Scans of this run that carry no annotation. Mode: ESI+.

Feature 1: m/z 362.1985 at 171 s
81.072 6; 111.119 1; 170.127 5; 195.017 4; 203.035 4; 241.987 6; 321.205 5; 327.287 17; 345.279 4; 345.301 9; 360.176 2; 362.200 100

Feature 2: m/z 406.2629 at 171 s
100.112 16; 207.030 5; 223.069 8; 281.048 10; 297.079 4; 347.225 100; 348.227 7; 364.198 6; 365.194 7; 365.228 8; 406.261 26

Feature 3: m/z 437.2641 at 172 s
59.063 100; 149.020 4; 195.034 32; 196.033 8; 196.047 18; 226.156 13; 243.093 13; 256.961 68; 259.201 5; 274.986 14; 323.130 21; 379.288 6

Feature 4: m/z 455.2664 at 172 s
321.209 100; 335.226 9; 339.222 9; 395.246 20; 455.267 53

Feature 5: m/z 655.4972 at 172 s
347.223 100; 365.238 7; 526.180 6; 581.242 5; 582.242 22; 638.307 66; 655.495 45

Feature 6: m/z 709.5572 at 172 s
353.248 100; 379.280 44

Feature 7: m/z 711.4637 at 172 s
287.161 1; 353.239 8; 353.263 5; 353.277 4; 354.253 22; 355.264 9; 379.264 1; 379.286 2; 380.284 8; 381.271 1; 381.293 4; 403.259 9; 403.283 2; 651.469 8; 651.496 1; 651.522 3; 711.459 100

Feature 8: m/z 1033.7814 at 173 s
347.222 4; 677.483 100; 703.519 21; 725.502 10; 1033.775 75

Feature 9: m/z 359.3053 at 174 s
91.059 4; 95.086 8; 136.121 12; 152.063 8; 153.066 5; 182.163 6; 217.017 34; 230.051 13; 239.088 7; 248.243 10; 254.969 14; 266.247 10; 341.199 12; 341.292 84; 341.311 12; 342.094 100; 342.105 21; 359.305 96

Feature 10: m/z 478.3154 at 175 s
59.062 5; 100.113 75; 116.969 9; 195.038 100; 212.993 6; 283.033 7; 418.235 36; 425.367 13; 441.990 14; 461.280 19

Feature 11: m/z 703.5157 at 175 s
184.074 13; 321.211 11; 321.230 2; 339.217 2; 347.226 23; 347.262 1; 347.283 4; 365.230 3; 395.246 8; 509.310 3; 509.372 2; 541.271 4; 686.432 1; 703.514 100

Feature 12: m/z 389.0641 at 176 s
116.968 30; 134.978 5; 195.036 100; 371.052 23; 389.063 6

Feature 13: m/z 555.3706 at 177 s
122.072 30; 195.038 6; 223.068 10; 224.067 7; 266.998 5; 268.004 7; 281.050 5; 282.053 6; 342.009 4; 355.071 13; 356.068 26; 371.101 12; 372.101 40; 434.304 32; 451.195 4; 497.277 14; 520.150 6; 555.373 100

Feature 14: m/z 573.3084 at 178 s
195.036 7; 217.018 100; 379.283 17; 573.311 27

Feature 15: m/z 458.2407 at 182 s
100.112 6; 321.210 100; 324.212 6; 339.221 14; 395.249 20; 398.239 3; 398.261 3; 423.301 6; 458.242 84

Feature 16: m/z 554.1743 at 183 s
73.048 3; 207.033 12; 223.063 30; 225.042 4; 266.999 22; 281.051 27; 297.083 7; 299.061 3; 341.019 5; 355.069 78; 371.101 100; 445.118 4; 519.134 6; 537.151 8; 554.173 20

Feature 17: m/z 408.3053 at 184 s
81.019 12; 94.026 6; 149.024 9; 150.089 5; 164.105 6; 178.120 8; 192.136 5; 195.124 4; 206.152 8; 220.165 6; 221.175 60; 222.182 6; 248.162 5; 250.178 100; 266.173 37; 362.304 21; 406.294 20; 408.309 72

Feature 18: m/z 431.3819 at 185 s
116.968 19; 134.980 3; 163.148 4; 173.131 7; 175.148 4; 193.159 3; 195.036 68; 209.155 5; 226.180 4; 228.196 14; 237.083 93; 244.191 24; 311.293 3; 312.299 12; 321.208 6; 373.242 4; 431.385 100

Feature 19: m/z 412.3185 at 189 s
57.071 3; 89.061 6; 100.113 28; 107.070 13; 217.018 38; 218.020 43; 232.983 17; 275.260 100; 293.006 15; 303.271 3; 311.019 4; 352.042 7; 395.298 23; 412.323 36

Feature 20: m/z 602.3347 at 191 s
104.108 6; 184.072 25; 192.132 6; 195.034 8; 217.017 36; 220.165 6; 221.175 32; 250.178 41; 266.172 26; 406.296 13; 408.307 100; 482.211 25; 500.242 6; 517.183 7; 542.231 16; 542.288 6; 585.427 6; 602.338 78

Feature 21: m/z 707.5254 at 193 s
184.072 4; 217.017 3; 253.251 11; 254.256 6; 327.289 45; 328.291 43; 345.298 67; 346.302 60; 351.309 5; 362.327 39; 363.074 4; 363.284 6; 363.327 37; 373.242 96; 707.534 100

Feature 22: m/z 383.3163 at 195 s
291.266 5; 323.224 100; 341.235 20

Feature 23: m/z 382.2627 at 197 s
100.115 6; 239.054 4; 323.227 100; 341.234 9; 341.251 5; 347.178 11; 364.318 6; 365.223 9; 382.265 19

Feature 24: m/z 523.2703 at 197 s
149.040 3; 184.071 20; 195.039 5; 217.019 8; 238.999 100; 329.230 4; 329.241 10; 463.298 11; 505.383 11; 523.268 76

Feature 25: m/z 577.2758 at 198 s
195.036 10; 232.985 28; 250.993 7; 293.010 7; 503.233 8; 517.251 100; 518.255 4; 535.259 3; 577.283 16

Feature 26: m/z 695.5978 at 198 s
217.016 9; 350.297 5; 351.196 6; 351.308 100; 411.040 19; 580.539 9; 695.601 28

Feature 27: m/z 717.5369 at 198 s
195.041 3; 239.003 28; 373.237 68; 391.256 9; 397.217 3; 411.052 4; 433.027 21; 433.047 6; 512.398 4; 523.368 12; 657.515 23; 682.503 11; 717.536 100

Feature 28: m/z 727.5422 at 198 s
309.210 19; 323.224 11; 383.248 8; 383.267 4; 441.990 4; 443.269 21; 607.500 14; 667.518 100; 727.539 16

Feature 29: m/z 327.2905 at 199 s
57.072 3; 71.087 3; 152.062 3; 153.069 2; 215.025 4; 233.037 2; 251.043 3; 253.254 2; 271.263 4; 310.311 62; 327.289 100

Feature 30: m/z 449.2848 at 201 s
59.062 21; 104.992 8; 116.969 12; 195.034 21; 212.955 4; 255.002 18; 255.102 4; 315.225 8; 350.084 4; 356.070 8; 367.283 100; 372.106 5; 372.981 4; 388.972 8; 389.257 15; 389.275 4; 431.020 10; 431.031 6

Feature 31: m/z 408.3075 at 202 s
81.019 14; 94.026 7; 149.023 10; 150.089 5; 164.104 6; 178.120 11; 192.135 7; 206.151 10; 220.167 11; 221.174 88; 222.185 5; 249.170 5; 250.177 100; 266.173 26; 294.166 4; 349.242 18; 362.303 19; 408.307 58

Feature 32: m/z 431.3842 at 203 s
116.968 17; 134.978 3; 163.147 6; 175.147 3; 193.159 7; 195.036 68; 198.189 4; 226.173 3; 227.163 4; 228.196 14; 237.083 100; 244.191 11; 244.252 6; 371.230 6; 431.385 78

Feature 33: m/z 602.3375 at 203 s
81.018 5; 195.036 13; 206.151 6; 217.018 89; 220.168 8; 221.175 58; 232.982 7; 249.170 6; 250.177 58; 266.173 26; 294.168 7; 362.303 28; 408.309 100; 455.204 6; 542.326 7; 543.266 62; 544.275 13; 602.332 97

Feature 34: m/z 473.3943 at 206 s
88.077 37; 100.113 3; 116.970 25; 134.980 4; 193.154 3; 195.035 91; 201.043 6; 237.081 23; 279.094 59; 353.203 4; 353.235 100; 355.255 9; 371.228 3; 371.249 23; 393.330 3; 413.221 3; 413.254 26; 473.388 44

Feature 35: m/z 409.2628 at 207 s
349.241 100; 350.247 3; 367.251 14; 409.265 12

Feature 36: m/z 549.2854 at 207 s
195.035 6; 217.019 28; 238.999 100; 349.242 10; 355.258 45; 355.365 5; 429.018 4; 431.246 4; 447.222 6; 489.206 9; 489.261 11; 540.913 3; 549.287 90

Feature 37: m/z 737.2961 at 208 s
232.982 4; 324.903 9; 427.010 100; 445.018 15; 543.263 5; 737.296 80

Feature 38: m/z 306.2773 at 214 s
69.034 6; 113.060 95; 114.063 6; 115.036 4; 115.066 7; 171.138 5; 183.118 3; 195.034 8; 219.174 7; 289.127 19; 289.159 3; 289.175 6; 289.230 8; 306.277 100

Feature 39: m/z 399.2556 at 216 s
59.062 3; 173.096 2; 179.036 1; 199.074 4; 199.096 1; 207.068 1; 217.014 1; 256.965 9; 259.099 1; 278.920 1; 279.023 1; 296.291 3; 299.160 6; 338.966 14; 354.332 1; 356.974 1; 381.313 7; 399.256 100

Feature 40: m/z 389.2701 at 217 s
116.968 32; 134.979 4; 149.024 8; 195.036 100; 371.054 20

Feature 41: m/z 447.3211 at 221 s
59.063 59; 116.967 16; 195.035 100; 237.077 4; 253.088 61; 256.302 3; 371.056 14; 387.029 5; 389.062 12; 447.319 27

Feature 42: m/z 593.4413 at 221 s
89.061 3; 133.087 5; 177.114 4; 195.037 8; 217.020 3; 221.136 2; 256.302 3; 284.296 5; 399.250 3; 473.239 2; 533.241 33; 533.323 3; 534.256 2; 549.202 3; 551.238 3; 551.260 2; 584.927 17; 593.439 100

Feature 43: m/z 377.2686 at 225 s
57.072 3; 149.023 73; 167.033 17; 195.037 5; 256.964 56; 267.265 3; 268.270 19; 274.979 5; 279.159 12; 286.281 6; 341.295 3; 342.308 100; 360.317 62

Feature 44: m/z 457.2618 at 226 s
59.062 4; 232.984 7; 289.102 11; 293.006 5; 314.991 11; 323.226 100; 337.239 10; 341.238 15; 345.162 29; 396.989 17; 397.258 16; 399.245 4; 401.223 60; 440.260 6

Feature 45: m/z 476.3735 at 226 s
88.076 19; 89.060 4; 100.113 33; 133.086 11; 195.035 9; 195.042 17; 282.328 3; 295.104 7; 375.255 37; 377.266 4; 403.226 35; 403.273 8; 441.349 6; 458.286 10; 459.288 100; 459.316 4

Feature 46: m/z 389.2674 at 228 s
116.968 30; 134.978 4; 149.023 3; 195.036 100; 371.052 20

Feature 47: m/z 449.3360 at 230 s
59.062 100; 116.966 4; 116.974 4; 195.036 11; 255.011 5; 300.974 6; 388.975 9; 449.336 68

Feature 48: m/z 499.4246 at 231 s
59.062 60; 59.072 8; 100.114 8; 195.038 5; 328.294 11; 328.314 4; 345.938 14; 372.966 14; 373.974 17; 391.982 5; 395.219 3; 400.244 11; 439.260 3; 439.297 11; 482.303 5; 482.381 5; 497.733 5; 499.430 100

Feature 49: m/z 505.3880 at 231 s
89.059 9; 133.084 20; 174.125 4; 195.036 25; 196.040 8; 221.136 8; 265.169 7; 280.873 4; 311.356 20; 362.221 14; 370.740 3; 391.333 11; 425.363 7; 488.346 4; 488.439 7; 496.882 64; 503.771 5; 505.387 100

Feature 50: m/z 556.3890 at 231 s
100.113 9; 133.085 3; 207.035 3; 223.066 3; 259.153 5; 270.315 10; 337.269 3; 339.289 3; 345.161 3; 357.064 9; 371.226 6; 372.101 5; 373.102 13; 401.223 23; 457.288 23; 521.390 17; 539.413 6; 556.391 100

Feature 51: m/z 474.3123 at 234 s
195.036 8; 196.036 5; 280.089 5; 289.100 11; 341.295 6; 345.159 20; 401.223 97; 414.279 5; 439.335 8; 457.284 100; 457.332 6

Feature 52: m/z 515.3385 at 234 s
59.063 20; 195.027 3; 195.040 23; 237.078 14; 274.913 6; 306.952 2; 332.867 4; 394.975 5; 479.367 5; 497.369 11; 515.338 100

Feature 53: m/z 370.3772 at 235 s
59.063 100; 137.136 4; 311.296 14; 312.330 15; 353.216 6; 353.309 6; 353.341 15; 370.375 48

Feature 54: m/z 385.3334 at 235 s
59.062 51; 60.057 9; 62.984 9; 88.077 7; 135.113 19; 159.115 56; 196.042 15; 199.150 23; 213.156 16; 254.966 18; 273.093 12; 275.275 18; 293.296 51; 312.325 78; 338.310 14; 367.320 39; 367.340 100; 367.396 21

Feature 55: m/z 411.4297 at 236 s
100.113 4; 149.022 11; 150.028 7; 195.041 3; 217.018 53; 232.981 4; 312.325 100; 352.044 3; 394.229 9; 411.433 12

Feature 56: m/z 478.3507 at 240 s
70.066 2; 88.077 63; 100.113 16; 100.123 2; 195.033 9; 207.052 3; 237.079 2; 237.089 7; 281.074 2; 311.289 8; 311.299 5; 314.987 5; 374.169 4; 391.285 8; 418.272 4; 443.347 5; 461.360 15; 478.353 100

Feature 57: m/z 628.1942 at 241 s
73.048 3; 207.031 7; 223.063 23; 241.076 3; 266.999 18; 281.051 19; 285.010 4; 297.083 8; 341.019 16; 355.069 100; 371.099 100; 429.089 17; 445.119 27; 593.153 8; 611.175 3; 628.194 52

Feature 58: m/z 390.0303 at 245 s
116.967 22; 116.973 10; 117.976 7; 134.978 19; 149.022 8; 195.034 85; 196.038 100; 329.966 9; 355.325 15; 372.043 12; 372.057 44; 372.093 3

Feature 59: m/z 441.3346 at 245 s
107.069 4; 195.027 2; 221.102 3; 242.152 1; 303.293 2; 304.287 9; 321.008 2; 321.202 10; 321.213 2; 339.212 2; 381.237 6; 383.316 10; 424.323 3; 441.329 100

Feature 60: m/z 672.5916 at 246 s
133.090 5; 195.038 4; 282.278 7; 282.316 100; 391.285 8; 637.453 3; 672.594 8

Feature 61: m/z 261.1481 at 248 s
98.975 100; 98.995 20; 99.980 42; 113.059 12; 140.001 55; 140.988 10; 141.008 51; 149.026 12; 158.996 20; 159.029 43; 160.000 26; 160.029 11; 178.041 34; 201.039 16; 201.072 36; 202.058 16; 203.097 16; 261.150 14

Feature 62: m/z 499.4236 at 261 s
59.063 35; 195.034 5; 195.040 4; 217.016 6; 345.936 4; 357.971 4; 372.964 4; 373.980 48; 377.251 4; 377.280 21; 378.280 8; 379.180 14; 379.279 33; 391.985 7; 400.260 5; 414.270 5; 481.245 4; 499.428 100

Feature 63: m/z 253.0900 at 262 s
59.063 42; 88.937 3; 116.968 70; 134.978 6; 195.036 100; 253.089 10

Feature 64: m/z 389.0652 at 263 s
116.968 31; 134.978 4; 195.036 100; 371.053 18; 389.065 6

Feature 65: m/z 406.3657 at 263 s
59.063 2; 149.022 3; 149.046 6; 195.037 8; 196.038 5; 207.032 4; 223.063 12; 225.045 3; 281.039 2; 281.056 7; 297.088 7; 364.201 8; 371.217 4; 389.128 4; 389.284 3; 389.331 3; 389.357 4; 406.369 100

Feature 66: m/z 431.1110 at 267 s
116.968 23; 134.979 5; 195.036 72; 237.083 100; 431.112 6

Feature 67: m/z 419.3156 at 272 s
57.072 5; 71.087 17; 85.099 16; 109.104 5; 121.023 8; 127.147 13; 149.024 60; 167.033 10; 237.106 4; 275.165 11; 293.169 16; 299.003 8; 314.989 32; 360.320 100; 361.338 4; 401.358 7; 402.354 7; 419.310 81

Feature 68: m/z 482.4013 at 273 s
59.067 2; 89.061 8; 133.085 12; 177.110 4; 196.041 4; 239.146 5; 283.176 40; 298.090 4; 299.084 3; 374.949 4; 422.325 9; 422.364 6; 441.307 10; 465.374 22; 482.406 100

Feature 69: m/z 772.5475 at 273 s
184.073 20; 339.293 1; 587.507 1; 595.469 1; 613.491 1; 631.480 3; 754.481 1; 754.536 14; 754.595 1; 772.546 100

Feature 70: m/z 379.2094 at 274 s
55.061 9; 119.077 17; 133.095 41; 149.024 93; 156.893 10; 195.037 6; 196.943 11; 209.135 11; 214.156 17; 214.951 61; 217.016 23; 256.957 54; 258.974 19; 279.098 73; 280.096 85; 338.339 7; 338.350 22; 379.204 100

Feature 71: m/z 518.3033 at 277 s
100.113 15; 180.978 14; 181.084 3; 195.037 3; 198.987 4; 249.070 4; 305.131 7; 360.326 100; 361.193 33; 417.259 28; 458.285 10; 458.325 7; 473.311 9

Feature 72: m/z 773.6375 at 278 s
184.073 25; 185.078 4; 376.289 13; 419.319 5; 436.310 100; 755.542 13; 773.634 81

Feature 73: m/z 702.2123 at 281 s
73.049 2; 207.032 4; 223.063 15; 266.999 14; 281.051 20; 297.082 10; 299.058 2; 315.092 2; 341.017 29; 355.069 70; 359.030 3; 371.101 59; 429.088 44; 445.120 41; 503.105 3; 519.137 4; 667.181 13; 702.214 100

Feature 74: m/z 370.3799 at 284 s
59.063 100; 312.324 12; 352.391 3; 370.384 43

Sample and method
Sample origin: Homo sapiens
Strain: Huh-7
Material: cultured liver cells
Method: positive mode QTOF
Project: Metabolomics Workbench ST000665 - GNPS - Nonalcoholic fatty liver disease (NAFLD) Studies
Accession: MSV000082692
